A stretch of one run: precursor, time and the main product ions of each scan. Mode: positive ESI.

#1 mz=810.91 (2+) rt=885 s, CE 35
data = [
    (736.33, 100),
    (680.06, 87),
    (737.03, 86),
    (1164.54, 33),
    (788.13, 32),
    (722.63, 23),
    (666.09, 19),
    (1165.57, 16),
    (1221.58, 16),
    (1065.51, 13),
    (793.16, 10),
    (794.00, 7),
    (1222.62, 7),
    (1066.49, 7),
    (680.97, 6),
    (994.51, 6),
    (728.30, 5),
    (788.98, 4)
]

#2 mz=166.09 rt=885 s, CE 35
data = [
    (120.07, 100),
    (149.06, 5)
]

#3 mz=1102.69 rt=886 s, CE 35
data = [
    (665.35, 100),
    (666.39, 67),
    (1084.63, 42),
    (648.43, 29),
    (647.30, 26),
    (485.29, 25),
    (1044.36, 24),
    (486.33, 17),
    (892.39, 16),
    (1083.54, 13),
    (607.39, 11),
    (608.42, 9),
    (339.26, 8),
    (487.29, 8),
    (893.43, 6),
    (970.96, 6),
    (971.77, 6),
    (989.66, 5)
]

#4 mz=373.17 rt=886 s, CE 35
data = [
    (350.30, 100),
    (165.06, 13),
    (364.59, 8)
]

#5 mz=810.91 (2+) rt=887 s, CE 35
data = [
    (736.38, 100),
    (737.02, 87),
    (680.08, 86),
    (788.13, 35),
    (1164.56, 27),
    (722.65, 26),
    (666.07, 20),
    (1165.56, 18),
    (1065.47, 15),
    (1221.60, 13),
    (793.16, 13),
    (1222.71, 8),
    (681.00, 7),
    (994.43, 7),
    (1066.41, 7),
    (727.73, 6),
    (788.97, 5),
    (308.25, 4)
]

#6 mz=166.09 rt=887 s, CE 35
data = [
    (120.05, 100),
    (149.09, 5)
]

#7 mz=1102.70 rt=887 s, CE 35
data = [
    (665.26, 100),
    (666.29, 99),
    (1084.63, 47),
    (1044.47, 31),
    (648.37, 29),
    (647.28, 26),
    (486.29, 22),
    (485.26, 20),
    (1083.66, 14),
    (892.36, 13),
    (1043.58, 11),
    (608.34, 11),
    (893.40, 10),
    (339.25, 9),
    (504.26, 9),
    (891.47, 8),
    (487.21, 6),
    (1074.49, 5)
]

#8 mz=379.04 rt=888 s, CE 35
data = [
    (311.00, 100),
    (310.00, 34)
]

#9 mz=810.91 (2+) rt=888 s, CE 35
data = [
    (736.62, 100),
    (680.12, 49),
    (1164.60, 17),
    (788.13, 16),
    (722.74, 12),
    (666.19, 11),
    (737.46, 9),
    (1165.55, 9),
    (1065.44, 8),
    (793.17, 8),
    (1221.56, 6),
    (681.04, 4),
    (801.69, 4),
    (727.71, 4),
    (994.50, 4),
    (1066.56, 3),
    (1222.54, 3),
    (728.60, 2)
]

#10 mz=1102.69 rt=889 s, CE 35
data = [
    (666.35, 100),
    (665.28, 77),
    (1084.81, 30),
    (648.36, 24),
    (1044.50, 21),
    (647.30, 20),
    (486.30, 17),
    (485.38, 16),
    (1084.05, 15),
    (607.33, 10),
    (892.49, 8),
    (487.32, 7),
    (608.43, 7),
    (971.44, 7),
    (989.65, 7),
    (893.62, 6),
    (1043.67, 6),
    (339.24, 6)
]

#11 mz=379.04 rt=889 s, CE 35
data = [
    (310.98, 100),
    (310.01, 28)
]

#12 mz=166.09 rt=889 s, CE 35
data = [
    (120.10, 100),
    (149.00, 6)
]

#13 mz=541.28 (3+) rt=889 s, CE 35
data = [
    (736.86, 100),
    (491.64, 9),
    (509.84, 8),
    (680.20, 6),
    (525.80, 5),
    (498.05, 4),
    (482.34, 2)
]

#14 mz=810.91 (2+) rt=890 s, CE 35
data = [
    (736.37, 100),
    (680.05, 79),
    (737.11, 69),
    (788.19, 35),
    (1164.57, 28),
    (666.20, 26),
    (722.61, 24),
    (1165.54, 14),
    (1065.47, 11),
    (1221.55, 9),
    (801.81, 9),
    (727.72, 9),
    (680.86, 8),
    (994.48, 8),
    (1222.58, 8),
    (793.68, 8),
    (1066.49, 6),
    (1166.50, 5)
]

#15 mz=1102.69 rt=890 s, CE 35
data = [
    (666.27, 100),
    (665.29, 65),
    (1084.68, 46),
    (1044.38, 30),
    (648.46, 21),
    (485.35, 20),
    (647.33, 19),
    (486.26, 19),
    (892.42, 11),
    (608.39, 11),
    (989.48, 8),
    (607.32, 7),
    (1083.82, 6),
    (487.23, 5),
    (893.43, 5),
    (971.06, 5),
    (1043.56, 5),
    (339.37, 4)
]

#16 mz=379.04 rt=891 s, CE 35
data = [
    (311.02, 100),
    (310.06, 29)
]

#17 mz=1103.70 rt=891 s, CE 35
data = [
    (666.32, 100),
    (667.41, 80),
    (1085.65, 66),
    (665.40, 38),
    (1045.61, 36),
    (486.35, 31),
    (649.57, 28),
    (648.45, 19),
    (893.42, 18),
    (1044.78, 18),
    (487.20, 16),
    (608.49, 12),
    (1084.71, 12),
    (633.02, 9),
    (647.45, 9),
    (876.57, 9),
    (505.26, 8),
    (485.31, 8)
]

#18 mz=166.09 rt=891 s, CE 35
data = [
    (120.10, 100),
    (149.09, 5)
]

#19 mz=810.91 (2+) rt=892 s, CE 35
data = [
    (736.38, 100),
    (736.99, 82),
    (680.06, 63),
    (788.14, 33),
    (1164.51, 22),
    (666.06, 22),
    (722.67, 21),
    (1165.62, 16),
    (1221.55, 11),
    (1065.44, 11),
    (793.12, 11),
    (680.91, 9),
    (727.73, 9),
    (1222.60, 7),
    (1066.44, 7),
    (994.48, 6),
    (801.73, 5),
    (308.33, 5)
]

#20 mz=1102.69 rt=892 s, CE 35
data = [
    (665.25, 100),
    (666.24, 83),
    (1084.58, 31),
    (647.25, 27),
    (485.41, 23),
    (1044.58, 19),
    (648.32, 19),
    (1083.65, 18),
    (486.28, 13),
    (1043.48, 11),
    (607.47, 10),
    (892.36, 8),
    (632.33, 7),
    (971.57, 7),
    (891.40, 7),
    (970.52, 7),
    (339.32, 6),
    (893.37, 6)
]

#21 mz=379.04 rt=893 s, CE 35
data = [
    (310.96, 100),
    (309.98, 30)
]

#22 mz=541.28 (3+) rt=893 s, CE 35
data = [
    (736.97, 100),
    (525.88, 8),
    (491.75, 7),
    (509.97, 7),
    (498.19, 5),
    (680.24, 3)
]

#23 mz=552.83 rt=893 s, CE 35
data = [
    (538.81, 100),
    (503.33, 94),
    (457.01, 84),
    (533.67, 70),
    (324.42, 59),
    (466.50, 55),
    (438.66, 48),
    (543.62, 47),
    (529.85, 41),
    (519.93, 39),
    (544.47, 38),
    (541.73, 36),
    (529.21, 33),
    (527.97, 30),
    (415.33, 27),
    (325.45, 27),
    (281.27, 26),
    (251.41, 24)
]

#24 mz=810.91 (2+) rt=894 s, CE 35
data = [
    (736.59, 100),
    (680.10, 52),
    (1164.53, 20),
    (788.12, 19),
    (666.12, 15),
    (1165.52, 10),
    (1065.49, 10),
    (793.70, 9),
    (737.47, 8),
    (722.38, 8),
    (1221.58, 7),
    (727.77, 5),
    (1222.57, 5),
    (681.03, 5),
    (723.11, 5),
    (801.77, 4),
    (1066.44, 4),
    (792.89, 4)
]

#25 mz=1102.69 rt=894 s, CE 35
data = [
    (666.38, 100),
    (665.36, 70),
    (1084.62, 35),
    (1044.52, 26),
    (648.32, 23),
    (647.39, 21),
    (486.35, 19),
    (485.32, 19),
    (1083.93, 9),
    (339.19, 8),
    (608.43, 8),
    (893.31, 7),
    (892.51, 7),
    (607.23, 6),
    (989.52, 5),
    (971.55, 5),
    (1043.67, 5),
    (504.33, 4)
]

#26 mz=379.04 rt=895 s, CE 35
data = [
    (311.02, 100),
    (310.06, 31)
]

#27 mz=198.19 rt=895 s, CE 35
data = [
    (97.19, 100),
    (83.10, 92),
    (121.07, 73),
    (107.15, 68),
    (80.96, 55),
    (69.09, 45),
    (95.15, 39),
    (93.12, 38),
    (111.14, 35),
    (114.14, 31),
    (180.15, 31),
    (100.13, 29),
    (128.21, 28),
    (67.17, 28),
    (72.14, 24),
    (125.09, 20),
    (79.03, 19),
    (86.08, 17)
]

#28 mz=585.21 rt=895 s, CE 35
data = [
    (438.23, 100),
    (541.34, 82),
    (327.19, 46),
    (456.25, 33),
    (394.26, 11),
    (539.21, 8),
    (497.34, 8),
    (412.39, 7),
    (439.24, 6),
    (542.41, 6),
    (567.15, 5),
    (410.21, 4),
    (455.49, 3),
    (326.35, 2),
    (328.17, 2),
    (457.31, 2),
    (411.44, 2)
]

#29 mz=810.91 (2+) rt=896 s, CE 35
data = [
    (736.60, 100),
    (680.07, 49),
    (788.25, 22),
    (1164.58, 18),
    (722.63, 13),
    (737.51, 13),
    (666.11, 11),
    (793.57, 10),
    (1221.50, 8),
    (1165.54, 8),
    (1065.49, 7),
    (1222.53, 5),
    (680.95, 5),
    (727.60, 4),
    (994.45, 4),
    (801.80, 4),
    (1066.42, 4),
    (308.23, 3)
]

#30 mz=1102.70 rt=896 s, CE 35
data = [
    (666.24, 100),
    (665.30, 96),
    (1084.60, 49),
    (647.27, 34),
    (1044.45, 29),
    (485.46, 25),
    (648.32, 23),
    (486.28, 20),
    (1083.54, 19),
    (971.45, 14),
    (607.27, 12),
    (892.59, 11),
    (891.55, 10),
    (608.32, 10),
    (339.16, 9),
    (746.29, 9),
    (1043.39, 9),
    (893.47, 8)
]

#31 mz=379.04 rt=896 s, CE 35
data = [
    (310.97, 100),
    (309.98, 32)
]

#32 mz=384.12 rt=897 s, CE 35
data = [
    (252.10, 100)
]

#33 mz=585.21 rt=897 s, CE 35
data = [
    (438.23, 100),
    (541.28, 82),
    (327.22, 45),
    (456.19, 34),
    (394.37, 14),
    (439.27, 11),
    (412.26, 10),
    (539.40, 9),
    (542.34, 9),
    (497.26, 8),
    (410.24, 7),
    (567.18, 7),
    (328.19, 5),
    (457.34, 3),
    (479.41, 2)
]

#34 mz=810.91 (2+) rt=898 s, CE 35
data = [
    (736.56, 100),
    (680.12, 50),
    (1164.52, 17),
    (787.92, 14),
    (722.59, 12),
    (737.52, 12),
    (1165.50, 10),
    (665.81, 9),
    (1221.59, 8),
    (666.48, 8),
    (788.53, 7),
    (728.00, 7),
    (680.98, 6),
    (793.25, 6),
    (1065.48, 6),
    (1222.64, 5),
    (801.64, 5),
    (1066.59, 4)
]

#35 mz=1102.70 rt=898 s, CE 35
data = [
    (665.32, 100),
    (666.39, 75),
    (1084.71, 31),
    (647.27, 26),
    (648.38, 21),
    (1044.53, 21),
    (485.34, 18),
    (486.27, 15),
    (1083.78, 14),
    (892.36, 10),
    (607.38, 9),
    (1043.37, 8),
    (891.51, 7),
    (339.22, 6),
    (971.41, 6),
    (608.48, 6),
    (632.33, 6),
    (893.51, 5)
]

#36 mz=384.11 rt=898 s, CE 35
data = [
    (252.10, 100)
]

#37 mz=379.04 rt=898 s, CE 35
data = [
    (310.97, 100),
    (310.00, 32)
]

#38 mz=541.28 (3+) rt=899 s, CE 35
data = [
    (736.96, 100),
    (491.73, 9),
    (509.93, 7),
    (525.95, 4),
    (680.26, 3),
    (497.84, 3)
]

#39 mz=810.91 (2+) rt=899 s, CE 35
data = [
    (736.39, 100),
    (737.02, 93),
    (679.82, 52),
    (680.46, 50),
    (788.13, 33),
    (1164.59, 30),
    (722.69, 24),
    (666.11, 19),
    (1165.63, 16),
    (1065.51, 12),
    (801.75, 11),
    (1221.56, 11),
    (793.71, 10),
    (1066.48, 10),
    (1222.65, 10),
    (727.71, 9),
    (994.45, 9),
    (788.95, 8)
]

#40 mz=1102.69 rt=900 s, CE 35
data = [
    (665.23, 100),
    (666.27, 68),
    (1084.60, 30),
    (647.30, 30),
    (485.34, 21),
    (648.36, 20),
    (1083.71, 19),
    (1044.48, 19),
    (486.39, 17),
    (1043.48, 14),
    (339.25, 11),
    (607.44, 10),
    (608.40, 8),
    (892.46, 8),
    (970.42, 7),
    (971.42, 7),
    (487.39, 7),
    (891.53, 7)
]

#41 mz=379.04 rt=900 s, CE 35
data = [
    (311.02, 100),
    (310.13, 37)
]

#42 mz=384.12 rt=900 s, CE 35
data = [
    (252.07, 100)
]

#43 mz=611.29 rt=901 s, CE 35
data = [
    (449.29, 100),
    (398.34, 96),
    (397.30, 45),
    (448.32, 39),
    (578.36, 29),
    (450.37, 27),
    (399.30, 23),
    (195.06, 13),
    (437.25, 12),
    (366.30, 11),
    (579.42, 10),
    (369.24, 8),
    (436.25, 6),
    (368.26, 6),
    (236.17, 6),
    (365.29, 5),
    (237.13, 5),
    (196.14, 5)
]

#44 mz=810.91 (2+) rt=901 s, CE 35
data = [
    (737.07, 100),
    (736.32, 96),
    (680.07, 71),
    (788.13, 33),
    (1164.54, 27),
    (666.02, 24),
    (722.58, 20),
    (1165.66, 16),
    (793.19, 12),
    (994.53, 9),
    (1221.58, 8),
    (1065.52, 8),
    (727.72, 8),
    (801.71, 8),
    (680.99, 7),
    (1066.57, 6),
    (1222.57, 6),
    (308.29, 5)
]

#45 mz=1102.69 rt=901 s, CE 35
data = [
    (666.35, 100),
    (665.29, 94),
    (1084.75, 34),
    (647.36, 31),
    (485.27, 29),
    (648.30, 27),
    (1044.52, 26),
    (1083.85, 23),
    (486.25, 21),
    (607.40, 12),
    (608.32, 11),
    (892.46, 10),
    (339.23, 10),
    (893.36, 8),
    (504.40, 7),
    (1043.41, 7),
    (971.43, 6),
    (989.54, 6)
]

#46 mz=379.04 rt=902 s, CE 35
data = [
    (311.02, 100),
    (310.14, 38)
]

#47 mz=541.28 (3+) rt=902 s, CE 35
data = [
    (736.85, 100),
    (491.57, 16),
    (509.86, 10),
    (525.74, 8),
    (680.35, 4),
    (498.25, 3)
]

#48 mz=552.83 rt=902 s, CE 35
data = [
    (541.65, 100),
    (438.71, 73),
    (533.39, 67),
    (473.73, 62),
    (519.81, 57),
    (490.13, 56),
    (467.70, 52),
    (439.47, 45),
    (529.82, 44),
    (538.36, 43),
    (466.50, 40),
    (451.42, 37),
    (324.24, 36),
    (547.51, 36),
    (531.57, 33),
    (504.46, 32),
    (495.29, 29),
    (401.47, 25)
]

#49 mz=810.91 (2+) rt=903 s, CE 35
data = [
    (736.62, 100),
    (680.11, 45),
    (1164.54, 18),
    (788.15, 15),
    (666.02, 11),
    (722.66, 11),
    (1165.58, 11),
    (737.47, 9),
    (1065.54, 7),
    (793.31, 7),
    (1221.61, 6),
    (727.71, 5),
    (680.99, 5),
    (794.36, 4),
    (801.68, 4),
    (723.41, 4),
    (1222.64, 4),
    (994.44, 3)
]

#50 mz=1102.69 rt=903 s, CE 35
data = [
    (665.28, 100),
    (666.37, 70),
    (1084.57, 30),
    (647.30, 30),
    (1044.52, 28),
    (485.42, 22),
    (648.45, 22),
    (486.41, 18),
    (607.35, 17),
    (1083.72, 15),
    (892.32, 14),
    (891.45, 9),
    (1043.27, 8),
    (971.52, 8),
    (608.43, 7),
    (339.29, 7),
    (504.24, 6),
    (632.30, 6)
]

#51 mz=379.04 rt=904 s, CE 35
data = [
    (311.03, 100),
    (310.01, 30)
]

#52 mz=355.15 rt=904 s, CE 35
data = [
    (337.06, 100),
    (182.08, 31),
    (164.18, 4),
    (319.27, 3)
]

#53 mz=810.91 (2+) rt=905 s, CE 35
data = [
    (736.58, 100),
    (680.04, 38),
    (1164.49, 17),
    (788.03, 15),
    (722.65, 13),
    (737.46, 11),
    (1165.52, 10),
    (665.77, 8),
    (1221.49, 7),
    (727.86, 7),
    (666.43, 6),
    (680.92, 6),
    (793.25, 6),
    (1065.52, 5),
    (794.10, 4),
    (994.54, 4),
    (1222.55, 4),
    (788.99, 4)
]

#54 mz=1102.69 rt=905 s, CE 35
data = [
    (665.28, 100),
    (666.29, 97),
    (1084.63, 27),
    (486.34, 26),
    (485.31, 25),
    (1044.54, 23),
    (648.43, 23),
    (647.36, 22),
    (1083.98, 16),
    (892.43, 14),
    (893.34, 11),
    (971.56, 10),
    (607.22, 7),
    (608.35, 6),
    (339.14, 6),
    (1043.57, 6),
    (504.11, 5),
    (834.58, 5)
]

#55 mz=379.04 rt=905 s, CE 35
data = [
    (311.03, 100),
    (310.14, 37)
]

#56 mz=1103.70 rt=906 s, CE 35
data = [
    (666.31, 100),
    (667.41, 79),
    (1045.37, 46),
    (1085.62, 46),
    (665.30, 43),
    (648.28, 22),
    (894.34, 19),
    (893.35, 17),
    (649.34, 15),
    (647.28, 13),
    (486.27, 12),
    (608.36, 11),
    (972.31, 10),
    (505.23, 10),
    (485.45, 10),
    (1084.39, 10),
    (745.19, 7),
    (609.22, 7)
]

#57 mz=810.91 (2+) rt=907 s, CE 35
data = [
    (736.60, 100),
    (679.84, 28),
    (680.47, 26),
    (1164.51, 21),
    (788.09, 20),
    (666.12, 14),
    (722.60, 13),
    (1165.54, 10),
    (737.47, 9),
    (1065.46, 8),
    (1221.56, 7),
    (793.63, 6),
    (792.81, 6),
    (1222.65, 4),
    (308.21, 4),
    (801.74, 4),
    (994.56, 4),
    (1066.55, 4)
]

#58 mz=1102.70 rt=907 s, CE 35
data = [
    (666.28, 100),
    (665.33, 73),
    (1084.53, 49),
    (1044.43, 30),
    (648.34, 28),
    (647.34, 23),
    (486.28, 18),
    (485.25, 18),
    (892.49, 12),
    (607.32, 9),
    (971.36, 9),
    (989.63, 7),
    (893.50, 7),
    (608.31, 7),
    (487.28, 6),
    (339.25, 6),
    (599.51, 5),
    (504.44, 5)
]

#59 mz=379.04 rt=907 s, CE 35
data = [
    (311.04, 100),
    (310.12, 40)
]

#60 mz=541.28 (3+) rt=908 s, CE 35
data = [
    (736.92, 100),
    (509.97, 12),
    (491.55, 10),
    (680.31, 6),
    (525.93, 5),
    (498.08, 4),
    (583.22, 3),
    (482.35, 3)
]

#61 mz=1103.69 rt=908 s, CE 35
data = [
    (666.35, 100),
    (667.37, 55),
    (1085.82, 41),
    (665.33, 39),
    (1045.35, 38),
    (648.31, 33),
    (649.32, 28),
    (486.32, 26),
    (487.32, 15),
    (608.30, 15),
    (893.37, 12),
    (894.32, 12),
    (485.36, 11),
    (647.31, 11),
    (836.48, 10),
    (1044.43, 9),
    (835.31, 9),
    (392.39, 7)
]

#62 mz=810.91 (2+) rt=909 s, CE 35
data = [
    (736.64, 100),
    (680.10, 47),
    (788.16, 18),
    (1164.59, 17),
    (666.15, 16),
    (737.46, 12),
    (723.09, 11),
    (1165.49, 11),
    (1221.64, 7),
    (1065.50, 7),
    (793.13, 7),
    (680.90, 6),
    (722.33, 6),
    (1222.80, 5),
    (994.60, 4),
    (728.26, 4),
    (788.95, 4),
    (793.87, 3)
]

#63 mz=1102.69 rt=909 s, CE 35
data = [
    (665.29, 100),
    (666.30, 53),
    (1084.63, 27),
    (647.38, 25),
    (486.30, 20),
    (485.31, 20),
    (1083.67, 18),
    (648.40, 18),
    (1044.53, 13),
    (892.40, 12),
    (607.33, 11),
    (339.20, 10),
    (1043.26, 10),
    (608.24, 6),
    (391.29, 5),
    (971.38, 5),
    (504.33, 5),
    (970.50, 4)
]

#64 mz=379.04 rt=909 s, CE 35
data = [
    (310.99, 100),
    (310.00, 30)
]

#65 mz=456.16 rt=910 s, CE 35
data = [
    (412.24, 100),
    (327.25, 20),
    (413.27, 13),
    (410.26, 10),
    (438.19, 4),
    (328.33, 2)
]

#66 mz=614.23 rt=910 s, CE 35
data = [
    (596.97, 100),
    (596.18, 53),
    (566.89, 42),
    (452.07, 39),
    (557.27, 26),
    (539.41, 23),
    (564.22, 22),
    (591.06, 16),
    (556.22, 15),
    (399.73, 15),
    (559.36, 14),
    (581.82, 13),
    (552.55, 12),
    (577.74, 11),
    (568.16, 11),
    (484.85, 10),
    (410.62, 10),
    (278.14, 9)
]

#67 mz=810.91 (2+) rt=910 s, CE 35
data = [
    (736.55, 100),
    (680.17, 60),
    (788.07, 21),
    (722.64, 16),
    (1164.56, 15),
    (1165.61, 14),
    (793.23, 10),
    (737.48, 10),
    (665.86, 9),
    (1221.59, 9),
    (1065.47, 8),
    (994.41, 6),
    (666.57, 6),
    (1066.60, 5),
    (727.84, 5),
    (801.71, 5),
    (308.34, 4),
    (1222.69, 4)
]

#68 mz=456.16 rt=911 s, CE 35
data = [
    (412.20, 100),
    (327.17, 19),
    (413.33, 16),
    (410.28, 11),
    (438.18, 4)
]

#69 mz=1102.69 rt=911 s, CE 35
data = [
    (665.32, 100),
    (666.39, 100),
    (1084.56, 58),
    (648.29, 36),
    (1044.49, 32),
    (485.33, 27),
    (647.35, 23),
    (486.35, 22),
    (607.26, 14),
    (608.36, 13),
    (339.22, 10),
    (892.60, 10),
    (893.50, 8),
    (971.44, 8),
    (989.56, 7),
    (514.43, 7),
    (1083.50, 6),
    (891.90, 6)
]

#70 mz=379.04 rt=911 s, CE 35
data = [
    (311.04, 100),
    (310.07, 33)
]

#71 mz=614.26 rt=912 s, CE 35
data = [
    (597.17, 100),
    (603.16, 47),
    (400.25, 46),
    (592.13, 42),
    (558.74, 40),
    (566.57, 35),
    (369.30, 29),
    (535.62, 28),
    (580.58, 28),
    (553.73, 24),
    (453.50, 24),
    (417.12, 21),
    (450.12, 21),
    (521.03, 20),
    (586.33, 18),
    (524.45, 17),
    (323.04, 17),
    (399.20, 17)
]

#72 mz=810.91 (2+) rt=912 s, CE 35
data = [
    (736.38, 100),
    (680.08, 84),
    (737.01, 74),
    (1164.49, 27),
    (722.62, 20),
    (788.63, 18),
    (666.11, 17),
    (793.17, 14),
    (787.87, 14),
    (1165.54, 14),
    (1221.59, 13),
    (1065.57, 11),
    (994.53, 7),
    (680.94, 7),
    (1222.60, 6),
    (727.83, 4),
    (1066.51, 4),
    (802.03, 4)
]

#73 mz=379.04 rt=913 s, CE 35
data = [
    (311.01, 100),
    (310.14, 37)
]

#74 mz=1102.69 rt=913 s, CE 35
data = [
    (665.30, 100),
    (666.31, 90),
    (1084.68, 38),
    (647.32, 35),
    (1044.46, 26),
    (648.40, 26),
    (485.36, 26),
    (1083.60, 18),
    (1043.44, 15),
    (486.40, 15),
    (892.39, 13),
    (607.36, 12),
    (339.21, 10),
    (504.24, 9),
    (608.36, 9),
    (970.65, 7),
    (632.43, 6),
    (891.52, 5)
]

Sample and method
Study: Comparison of leaf metabolites among spinach varieties 2
Accession: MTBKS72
